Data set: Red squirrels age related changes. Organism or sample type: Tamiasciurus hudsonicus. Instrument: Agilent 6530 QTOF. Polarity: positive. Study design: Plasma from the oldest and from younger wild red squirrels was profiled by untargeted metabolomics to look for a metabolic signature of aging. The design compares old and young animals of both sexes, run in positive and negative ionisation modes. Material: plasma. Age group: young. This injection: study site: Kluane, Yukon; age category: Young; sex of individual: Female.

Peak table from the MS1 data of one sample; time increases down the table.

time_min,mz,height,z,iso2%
2.21,166.048,7.8e3,-,-
2.22,136.075,5.2e3,-,-
2.23,94.065,5.3e3,-,-
2.23,163.086,4.0e3,-,-
2.24,231.074,5.0e3,-,-
2.25,158.154,1.9e4,1,-
2.25,215.085,3.8e3,-,-
2.26,289.090,4.2e3,-,-
2.27,290.160,3.4e3,-,-
2.29,141.052,6.1e3,-,-
2.30,191.045,6.5e3,-,-
2.30,101.060,6.4e3,1,-
2.30,82.990,3.6e3,-,-
2.31,169.063,6.7e3,-,-
2.31,164.073,5.3e3,-,-
2.31,161.565,7.8e3,2,-
2.32,151.095,4.8e3,-,-
2.33,367.151,6.7e3,1,6
2.34,215.089,4.3e3,-,-
2.38,172.977,6.1e3,-,-
2.40,182.985,3.9e3,-,-
2.41,125.986,1.2e4,-,-
2.41,125.057,5.3e3,-,-
2.41,201.073,5.1e3,-,-
2.41,84.960,4.6e3,-,-
2.42,201.077,4.6e3,-,-
2.43,279.101,8.1e3,-,-
2.48,84.930,4.2e3,-,-
2.50,118.053,5.8e3,-,-
2.51,427.090,3.7e3,-,-
2.51,147.085,3.1e3,-,-
2.52,570.192,3.3e3,-,-
2.53,137.014,3.7e3,-,-
2.54,390.090,5.2e3,1,-
2.54,151.027,4.3e3,-,-
2.55,247.093,1.1e4,-,-
2.55,190.071,3.2e3,-,-
2.56,103.023,9.6e3,1,-
2.56,320.172,9.4e3,1,-
2.56,148.044,4.7e3,-,-
2.57,132.023,3.4e3,-,-
2.58,521.132,2.0e4,1,13
2.58,733.120,6.5e3,1,23
2.58,100.081,5.9e3,-,-
2.58,107.017,3.7e3,-,-
2.59,298.080,6.5e3,-,-
2.60,239.046,9.7e3,-,-
2.63,534.190,6.1e3,1,-
2.70,185.072,3.7e3,-,-
2.71,172.972,5.7e3,-,-
2.72,151.059,6.1e3,-,-
2.72,283.101,4.1e3,-,-
2.72,223.081,3.9e3,-,-
2.75,202.142,2.0e4,1,-
2.75,86.096,5.1e3,-,-
2.75,144.100,3.1e3,-,-
2.76,195.108,9.8e3,-,-
2.77,173.127,9.6e3,-,-
2.77,281.149,9.0e3,1,-
2.77,179.067,6.7e3,-,-
2.77,139.074,3.5e3,-,-
2.77,298.115,3.2e3,-,-
2.81,158.003,3.7e3,-,-
2.82,221.090,3.9e3,-,-
2.83,137.046,4.1e3,-,-
2.84,260.094,9.2e3,-,-
2.84,265.080,5.2e3,-,-
2.85,127.058,6.1e3,-,-
2.85,238.110,5.5e3,-,-
2.86,141.053,3.2e3,-,-
2.88,157.084,6.5e3,-,-
2.89,311.124,1.0e4,1,-
2.90,225.045,5.2e3,-,-
2.91,135.012,3.7e3,-,-
2.91,207.033,3.2e3,-,-
2.91,199.107,4.8e3,-,-
2.92,118.086,7.0e3,-,-
2.93,276.181,1.5e4,1,-
2.93,251.035,4.9e3,-,-
2.94,480.136,6.5e3,1,8
2.96,181.078,5.9e3,-,-
2.96,328.140,4.4e3,1,-
2.98,207.088,1.6e4,1,-
2.98,239.138,3.6e3,-,-
2.98,158.009,3.4e3,-,-
2.99,141.053,6.5e3,-,-
2.99,229.074,4.0e3,-,-
3.01,203.143,3.7e3,-,-
3.01,145.086,3.1e3,-,-
3.01,185.078,1.7e4,1,-
3.01,127.075,8.6e3,-,-
3.02,209.073,3.4e3,-,-
3.03,446.131,3.5e3,1,-
3.04,399.174,6.6e3,1,9
3.04,204.124,4.2e3,-,-
3.04,182.079,3.6e3,-,-
3.05,337.137,1.2e4,1,9
3.05,140.070,8.4e3,-,-
3.08,141.053,3.7e3,-,-
3.09,144.101,5.4e3,-,-
